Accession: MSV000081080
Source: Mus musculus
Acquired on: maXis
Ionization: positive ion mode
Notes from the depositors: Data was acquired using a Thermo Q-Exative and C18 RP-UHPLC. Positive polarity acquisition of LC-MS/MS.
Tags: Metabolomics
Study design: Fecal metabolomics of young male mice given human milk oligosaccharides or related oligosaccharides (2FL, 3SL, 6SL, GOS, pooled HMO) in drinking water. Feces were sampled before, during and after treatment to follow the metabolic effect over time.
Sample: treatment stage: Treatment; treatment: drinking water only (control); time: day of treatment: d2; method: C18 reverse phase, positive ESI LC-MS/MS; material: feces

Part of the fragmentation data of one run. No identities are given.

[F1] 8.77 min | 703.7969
vs [> 50 %]: 703.7959
m [5–20 %]: 670.4608; 701.7674; 702.0963
w [≤ 5 %]: 158.9658; 188.1051; 463.2870; 644.0894; 670.9589; 701.1018

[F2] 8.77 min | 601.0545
vs [> 50 %]: 601.0529
m [5–20 %]: 118.0949; 313.2008; 353.2050; 389.2508; 390.2589; 393.2089; 447.2979; 469.7900; 505.3384

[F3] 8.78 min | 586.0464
vs [> 50 %]: 586.0452
m [5–20 %]: 117.0928; 319.1419; 331.2138; 389.2553; 447.3019; 490.3015; 519.3157; 563.3944; 566.7147

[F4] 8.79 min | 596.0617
vs [> 50 %]: 596.0583
m [5–20 %]: 115.0738; 133.0860; 331.2079; 447.2907; 454.2775; 509.2951; 592.3688; 593.3718; 593.7048

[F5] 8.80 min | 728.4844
vs [> 50 %]: 728.4844
m [5–20 %]: 699.4777
w [≤ 5 %]: 117.0927; 175.1380; 331.1794; 389.2551; 505.3396; 699.9830; 703.4594; 703.7869

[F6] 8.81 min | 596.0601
vs [> 50 %]: 596.0587
m [5–20 %]: 99.0811; 117.0919; 389.2444; 418.2631; 447.2992; 505.3329; 567.3384; 593.3642; 593.7037

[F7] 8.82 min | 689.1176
vs [> 50 %]: 689.1193
m [5–20 %]: 117.0928; 447.2966; 629.4199; 687.0839; 687.4221
w [≤ 5 %]: 177.1185; 389.2500; 477.2895; 505.3451

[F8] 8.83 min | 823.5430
vs [> 50 %]: 823.5452
m [5–20 %]: 117.0908
w [≤ 5 %]: 99.0838; 117.0576; 175.1342; 186.1251; 215.1434; 697.4485; 753.4555; 812.5294

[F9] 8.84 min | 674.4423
vs [> 50 %]: 674.4417
m [5–20 %]: 670.9613; 671.4592; 671.9578; 672.4066; 672.7410
w [≤ 5 %]: 614.7421; 615.0790; 670.4658; 671.7562

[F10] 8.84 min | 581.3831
vs [> 50 %]: 581.3807
m [5–20 %]: 117.0912; 305.1559; 389.2525; 447.2930; 579.3500
w [≤ 5 %]: 177.1175; 349.1811; 505.3361; 578.6905

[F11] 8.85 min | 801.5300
vs [> 50 %]: 801.5281
w [≤ 5 %]: 103.0371; 157.1211; 175.1322; 177.1122; 233.1726; 505.3343; 781.8332; 782.1836; 799.5046

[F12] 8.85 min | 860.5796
vs [> 50 %]: 860.5791
w [≤ 5 %]: 117.0939; 157.1276; 177.1146; 233.1768; 331.2123; 505.3337; 563.3777; 767.1854; 770.5645

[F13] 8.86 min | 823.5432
vs [> 50 %]: 823.5413
w [≤ 5 %]: 117.0897; 151.0833; 177.1144; 435.2748; 505.3349; 521.2839; 580.3367; 766.8303; 794.5613

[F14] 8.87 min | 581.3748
vs [> 50 %]: 581.3752
m [5–20 %]: 89.0623; 363.1947; 447.2850; 564.3661; 579.3463
w [≤ 5 %]: 117.0896; 389.2495; 446.2815; 537.3250

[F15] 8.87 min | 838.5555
vs [> 50 %]: 838.5546
w [≤ 5 %]: 108.0851; 115.0744; 117.0916; 215.1446; 389.2451; 447.2856; 551.3297; 621.4065; 835.0290

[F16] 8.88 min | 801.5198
vs [> 50 %]: 801.5191
m [5–20 %]: 389.2553
w [≤ 5 %]: 117.0893; 157.1191; 361.1830; 429.2663; 449.2658; 773.0250; 781.8214; 799.4744

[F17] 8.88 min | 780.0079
vs [> 50 %]: 780.0076
w [≤ 5 %]: 117.0905; 157.1198; 175.1299; 433.2582; 722.1309; 737.8116; 738.1289; 750.5058; 778.4830

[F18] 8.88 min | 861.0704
vs [> 50 %]: 861.0709
m [5–20 %]: 859.5392
w [≤ 5 %]: 117.0873; 313.1983; 389.2456; 505.3334; 741.9644; 769.4877; 795.0248; 839.8693

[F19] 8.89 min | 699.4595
vs [> 50 %]: 699.4597
w [≤ 5 %]: 117.0874; 157.1197; 175.1282; 313.1911; 447.2861; 505.3198; 563.3627; 674.4243; 679.4454

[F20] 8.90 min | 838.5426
vs [> 50 %]: 838.5422
w [≤ 5 %]: 115.0743; 175.1295; 206.1300; 389.2365; 435.2388; 447.2835; 725.4467; 786.5176; 835.5178

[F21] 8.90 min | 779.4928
vs [> 50 %]: 779.4938
w [≤ 5 %]: 99.0781; 115.0717; 117.0881; 175.1315; 186.1185; 389.2463; 433.2266; 737.4753; 737.7910

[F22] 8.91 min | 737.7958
vs [> 50 %]: 737.7928
s [20–50 %]: 735.4695
m [5–20 %]: 699.4618; 699.9566; 735.9682
w [≤ 5 %]: 133.0831; 437.2216; 700.4678; 734.7650; 735.7712

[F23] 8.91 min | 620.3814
vs [> 50 %]: 539.9923; 620.3824
m [5–20 %]: 255.1505; 331.9458; 389.2459; 447.2798; 455.9728; 475.9816; 477.9832; 558.0012

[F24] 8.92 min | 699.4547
vs [> 50 %]: 699.4557
w [≤ 5 %]: 117.0878; 133.0836; 331.1997; 371.2270; 389.2386; 447.2770; 505.3190; 621.3985; 696.7213

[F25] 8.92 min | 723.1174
vs [> 50 %]: 721.4653; 723.1160
m [5–20 %]: 721.0790
w [≤ 5 %]: 144.0724; 166.0844; 349.1774; 520.3025; 720.0861; 720.7562; 720.9594

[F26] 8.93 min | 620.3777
vs [> 50 %]: 620.3790
s [20–50 %]: 539.9919
m [5–20 %]: 188.0972; 393.9600; 415.9641; 424.1526; 447.2769; 477.9764; 540.9993; 557.9980

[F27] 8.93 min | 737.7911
vs [> 50 %]: 737.7875
m [5–20 %]: 115.0706; 699.9465; 735.4602; 735.7490; 735.9681
w [≤ 5 %]: 99.0756; 117.0851; 274.1663; 699.4530

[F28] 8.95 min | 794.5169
vs [> 50 %]: 794.5163
w [≤ 5 %]: 99.0794; 108.0829; 117.0867; 133.0854; 505.3144; 579.3441; 752.1250; 791.1559; 791.4953

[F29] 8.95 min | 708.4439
vs [> 50 %]: 708.4444
s [20–50 %]: 706.4445
m [5–20 %]: 670.4315; 670.9396; 706.7365
w [≤ 5 %]: 117.0884; 133.0817; 433.2543; 447.2607; 493.2894

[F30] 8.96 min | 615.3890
vs [> 50 %]: 329.2340; 615.3868
m [5–20 %]: 108.0826; 175.1293; 330.2370; 331.1973; 389.2388; 447.2779; 591.3770; 613.6889

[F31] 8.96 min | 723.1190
vs [> 50 %]: 721.4686; 723.1176
m [5–20 %]: 115.0728; 117.0887; 144.0737; 233.1684; 663.7565; 668.0854; 720.9661; 721.0891

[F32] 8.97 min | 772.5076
vs [> 50 %]: 772.5078
w [≤ 5 %]: 117.0871; 133.0855; 173.0776; 175.1276; 389.2388; 419.2502; 447.2776; 535.3315; 769.4817

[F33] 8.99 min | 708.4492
vs [> 50 %]: 708.4453
m [5–20 %]: 99.0774; 177.1124; 649.0850; 670.9410; 706.4412; 706.7413; 706.9468
w [≤ 5 %]: 649.4170; 706.5280

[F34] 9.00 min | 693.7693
vs [> 50 %]: 693.7694
m [5–20 %]: 691.7347
w [≤ 5 %]: 89.0583; 115.0718; 117.0880; 175.1275; 393.2004; 449.2599; 634.7379; 692.0707

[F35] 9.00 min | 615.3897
vs [> 50 %]: 615.3873
m [5–20 %]: 117.0889; 329.2354; 330.2420; 389.2377; 393.1956; 418.2460; 563.3563
w [≤ 5 %]: 331.1983; 349.1710

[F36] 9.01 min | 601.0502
vs [> 50 %]: 601.0472
m [5–20 %]: 133.0831; 175.1279; 349.1777; 389.2403; 454.2665; 505.3119
w [≤ 5 %]: 313.1864; 523.3015; 581.3421

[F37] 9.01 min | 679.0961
vs [> 50 %]: 679.0941
m [5–20 %]: 677.3855
w [≤ 5 %]: 99.0775; 115.0698; 117.0875; 133.0836; 157.1200; 425.2424; 432.2537; 677.0594

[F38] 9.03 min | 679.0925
vs [> 50 %]: 679.0927
m [5–20 %]: 677.0515; 677.3917
w [≤ 5 %]: 115.0716; 117.0880; 177.1071; 389.2120; 405.2335; 435.2435; 563.3577

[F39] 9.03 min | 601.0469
vs [> 50 %]: 601.0466
m [5–20 %]: 117.0879; 389.2385; 447.2799
w [≤ 5 %]: 87.0398; 115.0730; 177.1116; 215.1347; 425.2465; 491.3013

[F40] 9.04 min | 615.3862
vs [> 50 %]: 615.3853
m [5–20 %]: 177.1070; 313.1882; 329.2320; 331.1725; 389.2424; 439.2492; 465.2534; 475.2798; 613.6882

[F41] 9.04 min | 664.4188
vs [> 50 %]: 664.4149
m [5–20 %]: 133.0826; 661.7265
w [≤ 5 %]: 89.0574; 403.2379; 440.2407; 535.3193; 563.3522; 637.3979; 662.3991

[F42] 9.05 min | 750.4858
vs [> 50 %]: 750.4872
w [≤ 5 %]: 115.0703; 117.0874; 133.0825; 375.2225; 505.3138; 746.7840; 747.1166; 747.4567; 747.7910

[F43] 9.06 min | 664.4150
vs [> 50 %]: 664.4146
w [≤ 5 %]: 133.0802; 144.0702; 305.1448; 333.1816; 371.2257; 389.2350; 447.2729; 661.7266; 662.4001

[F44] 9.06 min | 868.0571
vs [> 50 %]: 868.0574
m [5–20 %]: 866.5172
w [≤ 5 %]: 108.0811; 117.0869; 233.1660; 389.2411; 667.4047; 841.5079; 864.5562; 864.8647

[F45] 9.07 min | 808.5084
vs [> 50 %]: 808.5090
w [≤ 5 %]: 99.0832; 157.0997; 389.2379; 646.7200; 723.4158; 779.5128; 786.1427; 786.8129; 806.1647

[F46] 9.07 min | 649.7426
vs [> 50 %]: 649.7409
m [5–20 %]: 646.7141
w [≤ 5 %]: 99.0769; 117.0871; 133.0811; 338.0768; 338.1867; 391.2167; 447.2663; 648.0289

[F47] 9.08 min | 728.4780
vs [> 50 %]: 728.4783
w [≤ 5 %]: 117.0888; 175.1267; 371.2305; 389.2426; 447.2853; 563.3615; 679.4316; 725.4482; 726.0854

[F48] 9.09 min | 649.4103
vs [> 50 %]: 649.4076
m [5–20 %]: 647.0460; 647.7131
w [≤ 5 %]: 144.0735; 313.1877; 433.2676; 447.2789; 534.3067; 646.7139; 647.3860

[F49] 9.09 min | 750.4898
vs [> 50 %]: 750.4918
w [≤ 5 %]: 115.0716; 117.0872; 177.1100; 389.2432; 505.3169; 679.4442; 727.4731; 727.7990; 747.4586

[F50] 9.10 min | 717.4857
vs [> 50 %]: 331.2013; 389.2410; 447.2796; 505.3204; 563.3615; 621.4008
s [20–50 %]: 117.0876; 175.1280; 313.1919; 679.4467

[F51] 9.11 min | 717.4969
vs [> 50 %]: 117.0892; 389.2449; 447.2864; 505.3281; 563.3683; 621.4151; 679.4509
s [20–50 %]: 175.1309; 186.1221; 313.1950

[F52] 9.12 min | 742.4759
vs [> 50 %]: 742.4755
m [5–20 %]: 117.0886
w [≤ 5 %]: 133.0849; 447.2832; 483.2947; 679.4539; 739.7859; 740.4445; 740.4833; 740.7620

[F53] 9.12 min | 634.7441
vs [> 50 %]: 634.7421
m [5–20 %]: 632.4009
w [≤ 5 %]: 115.0734; 117.0897; 157.1208; 451.2431; 623.3868; 632.1541; 632.6437; 633.0419

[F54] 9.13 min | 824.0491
vs [> 50 %]: 824.0497
w [≤ 5 %]: 117.0894; 389.2431; 405.2386; 811.5270; 820.1848; 820.5258; 820.8586; 821.1849; 822.5268

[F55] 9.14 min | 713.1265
vs [> 50 %]: 713.1250
m [5–20 %]: 117.0898
w [≤ 5 %]: 99.0799; 197.1104; 389.2467; 447.2837; 653.4128; 679.4545; 711.0953; 711.4240

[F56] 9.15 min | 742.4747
vs [> 50 %]: 742.4757
m [5–20 %]: 698.4611; 740.4444
w [≤ 5 %]: 99.0804; 117.0894; 388.2366; 683.4472; 695.7536; 698.1212; 723.4675

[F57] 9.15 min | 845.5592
vs [> 50 %]: 845.5592
m [5–20 %]: 117.0917
w [≤ 5 %]: 99.0806; 186.1240; 561.3535; 791.1852; 820.5231; 825.5089; 842.2386; 842.5746

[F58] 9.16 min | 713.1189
vs [> 50 %]: 713.1196
w [≤ 5 %]: 117.0893; 144.0734; 175.1283; 177.1098; 389.2381; 563.3636; 710.7645; 711.0826; 711.4186

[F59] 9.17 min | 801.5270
vs [> 50 %]: 801.5278
w [≤ 5 %]: 117.0893; 175.1302; 361.2168; 389.2412; 419.2560; 447.2796; 505.3203; 593.3818; 709.4543

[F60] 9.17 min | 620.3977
vs [> 50 %]: 620.3964
m [5–20 %]: 477.9788; 539.9958; 558.0049
w [≤ 5 %]: 133.0841; 313.1899; 389.2424; 413.9667; 475.9824; 563.3716

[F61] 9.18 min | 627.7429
vs [> 50 %]: 389.2415; 505.3170; 625.0519; 625.3804
s [20–50 %]: 349.1793; 360.7015; 380.2339; 407.2158; 447.2800; 621.3985

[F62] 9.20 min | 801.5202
vs [> 50 %]: 801.5197
w [≤ 5 %]: 117.0888; 175.1296; 389.2377; 419.2464; 447.2735; 477.2949; 621.3912; 758.7823; 776.4708

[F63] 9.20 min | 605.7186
vs [> 50 %]: 605.7163
w [≤ 5 %]: 133.0835; 175.1253; 305.1482; 313.1868; 363.1970; 389.2355; 479.2599; 563.3547; 595.3467

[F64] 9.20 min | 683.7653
vs [> 50 %]: 683.7622
w [≤ 5 %]: 89.0577; 117.0877; 133.0803; 389.2381; 449.2679; 609.3639; 680.7402; 681.4132; 681.7288

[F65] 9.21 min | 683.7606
vs [> 50 %]: 683.7595
w [≤ 5 %]: 89.0568; 99.0783; 115.0722; 133.0819; 157.1181; 468.2790; 681.0692; 681.7162; 682.0502

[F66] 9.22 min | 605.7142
vs [> 50 %]: 605.7132
w [≤ 5 %]: 117.0872; 233.1674; 313.1856; 319.1633; 389.2388; 421.2239; 447.2791; 479.2668; 563.3596

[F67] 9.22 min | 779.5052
vs [> 50 %]: 779.5056
s [20–50 %]: 776.4823
m [5–20 %]: 776.1474; 776.8165; 777.1483; 777.4851
w [≤ 5 %]: 117.0891; 491.3012; 607.3712; 776.6487

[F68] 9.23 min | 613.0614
vs [> 50 %]: 133.0831; 363.1856; 389.2339; 421.2279; 425.2502; 447.2781; 483.2856; 610.0341; 610.3713
s [20–50 %]: 505.3176

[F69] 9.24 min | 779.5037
vs [> 50 %]: 779.5043
s [20–50 %]: 776.1440; 776.4799; 776.8159
m [5–20 %]: 777.1487; 777.4781
w [≤ 5 %]: 115.0696; 117.0872; 389.2383; 777.8157

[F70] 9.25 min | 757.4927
vs [> 50 %]: 757.4911
w [≤ 5 %]: 117.0869; 133.0820; 175.1256; 233.1702; 372.2307; 389.2358; 447.2763; 505.3141; 755.4279

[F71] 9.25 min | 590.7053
vs [> 50 %]: 590.7032
m [5–20 %]: 588.1079
w [≤ 5 %]: 117.0876; 313.1854; 319.1586; 381.2213; 447.2759; 493.2787; 587.8574; 588.3548

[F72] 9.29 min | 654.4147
vs [> 50 %]: 654.4124
w [≤ 5 %]: 87.0411; 117.0886; 133.0815; 389.2372; 447.2753; 625.3558; 651.3991; 651.7230; 652.3968

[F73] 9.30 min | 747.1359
vs [> 50 %]: 747.1352
m [5–20 %]: 117.0877; 175.1288; 331.2001; 389.2410; 447.2786; 505.3191; 563.3616; 621.3989; 679.4402

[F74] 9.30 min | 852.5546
vs [> 50 %]: 852.5544
w [≤ 5 %]: 117.0878; 157.1171; 175.1290; 389.2407; 447.2807; 621.3930; 637.3914; 695.4369; 754.4777

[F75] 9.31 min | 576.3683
vs [> 50 %]: 576.3660
w [≤ 5 %]: 115.0709; 313.1899; 330.1951; 331.2009; 371.2223; 389.2373; 447.2783; 505.3246; 563.3589

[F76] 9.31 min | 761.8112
vs [> 50 %]: 757.9990; 758.5003
s [20–50 %]: 759.0014; 761.8121
m [5–20 %]: 757.4958; 759.5021
w [≤ 5 %]: 717.7946; 718.1212; 760.0052

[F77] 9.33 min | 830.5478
vs [> 50 %]: 830.5480
w [≤ 5 %]: 117.0880; 175.1276; 389.2387; 419.2534; 447.2860; 505.3223; 563.3657; 651.4150; 709.4584

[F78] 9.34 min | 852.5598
vs [> 50 %]: 852.5593
w [≤ 5 %]: 117.0897; 157.0986; 389.2417; 463.2780; 521.3246; 679.4440; 695.4381; 810.8596; 840.5289

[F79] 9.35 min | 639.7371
vs [> 50 %]: 639.7357
w [≤ 5 %]: 115.0700; 117.0870; 133.0822; 313.1842; 389.2381; 447.2774; 479.2696; 621.3967; 637.4143

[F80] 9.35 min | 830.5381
vs [> 50 %]: 830.5388
w [≤ 5 %]: 117.0876; 233.1674; 419.2413; 447.2767; 505.3171; 621.4015; 767.4920; 810.1526; 810.5098

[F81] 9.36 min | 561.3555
vs [> 50 %]: 561.3541
m [5–20 %]: 387.2213; 389.2351; 447.2740; 505.3133
w [≤ 5 %]: 87.0403; 115.0736; 313.1933; 366.2233; 409.2543

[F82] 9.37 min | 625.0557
vs [> 50 %]: 625.0534
m [5–20 %]: 622.0023; 623.0034
w [≤ 5 %]: 115.0694; 305.1430; 389.2330; 447.2699; 505.3133; 537.3034; 539.9783

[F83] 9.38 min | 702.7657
vs [> 50 %]: 702.7650
w [≤ 5 %]: 115.0707; 117.0855; 133.0800; 177.1038; 654.0734; 654.3918; 700.0676; 700.4108; 700.7387

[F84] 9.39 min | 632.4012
vs [> 50 %]: 117.0852; 186.1137; 363.1858; 371.2252; 389.2349; 396.2267; 447.2723; 505.3155; 610.3747; 629.7156

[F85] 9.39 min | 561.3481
vs [> 50 %]: 561.3486
m [5–20 %]: 117.0872; 158.9553; 184.8803; 267.2061; 387.2171; 447.2637; 467.2630; 473.2896; 512.2967

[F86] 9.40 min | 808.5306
vs [> 50 %]: 808.5322
w [≤ 5 %]: 117.0883; 186.1198; 375.2259; 389.2422; 433.2668; 505.3199; 563.3594; 607.3875; 781.5004

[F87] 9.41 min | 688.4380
vs [> 50 %]: 688.4368
w [≤ 5 %]: 87.0418; 117.0880; 359.2143; 377.2051; 405.2376; 623.3820; 685.7463; 686.0826; 686.3906

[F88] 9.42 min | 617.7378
vs [> 50 %]: 117.0872; 319.1619; 331.1988; 380.2333; 389.2396; 403.2393; 410.2411; 461.2779; 490.2948; 505.3210

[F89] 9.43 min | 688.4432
vs [> 50 %]: 688.4420
w [≤ 5 %]: 133.0853; 175.1303; 410.2470; 433.2588; 463.2774; 563.3619; 609.3671; 679.4405; 685.7512

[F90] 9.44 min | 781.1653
vs [> 50 %]: 781.1653
m [5–20 %]: 117.0877; 389.2437; 447.2844; 505.3247; 563.3685
w [≤ 5 %]: 175.1311; 621.4083; 679.4480; 737.4865

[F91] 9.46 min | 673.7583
vs [> 50 %]: 673.7565
w [≤ 5 %]: 115.0729; 117.0871; 133.0823; 439.2660; 447.2783; 453.2735; 671.0713; 671.9070; 672.1572

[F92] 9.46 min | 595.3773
vs [> 50 %]: 595.3761
w [≤ 5 %]: 117.0873; 331.2005; 371.2278; 389.2400; 405.2298; 417.2485; 447.2784; 505.3188; 563.3543

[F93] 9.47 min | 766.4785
vs [> 50 %]: 766.4792
w [≤ 5 %]: 99.0767; 115.0718; 117.0869; 144.0707; 157.1169; 175.1258; 233.1673; 393.1973; 405.2291

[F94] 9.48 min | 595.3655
vs [> 50 %]: 595.3641
w [≤ 5 %]: 117.0840; 217.0903; 331.1904; 371.2206; 389.2289; 447.2686; 449.2480; 505.3055; 563.3483

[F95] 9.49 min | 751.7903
vs [> 50 %]: 751.7888
w [≤ 5 %]: 117.0859; 166.0809; 367.1897; 432.2462; 454.2549; 490.7823; 703.0933; 703.7571; 750.0775

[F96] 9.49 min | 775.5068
vs [> 50 %]: 117.0850; 389.2287; 447.2690; 505.3068; 621.3850; 679.4247
s [20–50 %]: 175.1235; 233.1607; 563.3461; 737.4598

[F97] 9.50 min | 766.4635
vs [> 50 %]: 766.4639
w [≤ 5 %]: 87.0403; 108.0799; 115.0701; 117.0841; 175.1239; 349.1661; 433.2482; 722.1266; 722.4321

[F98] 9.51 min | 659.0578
vs [> 50 %]: 659.0570
w [≤ 5 %]: 117.0813; 133.0786; 157.1100; 175.1198; 447.2614; 448.2648; 454.2505; 505.2978; 621.3671

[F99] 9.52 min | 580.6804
vs [> 50 %]: 580.6789
w [≤ 5 %]: 175.1222; 313.1806; 389.2218; 424.2384; 425.2395; 447.2588; 448.2606; 477.2622; 505.2969

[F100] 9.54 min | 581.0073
vs [> 50 %]: 581.0066
w [≤ 5 %]: 117.0820; 361.1847; 389.2217; 419.2295; 447.2527; 448.2608; 505.2932; 563.3207; 579.3026
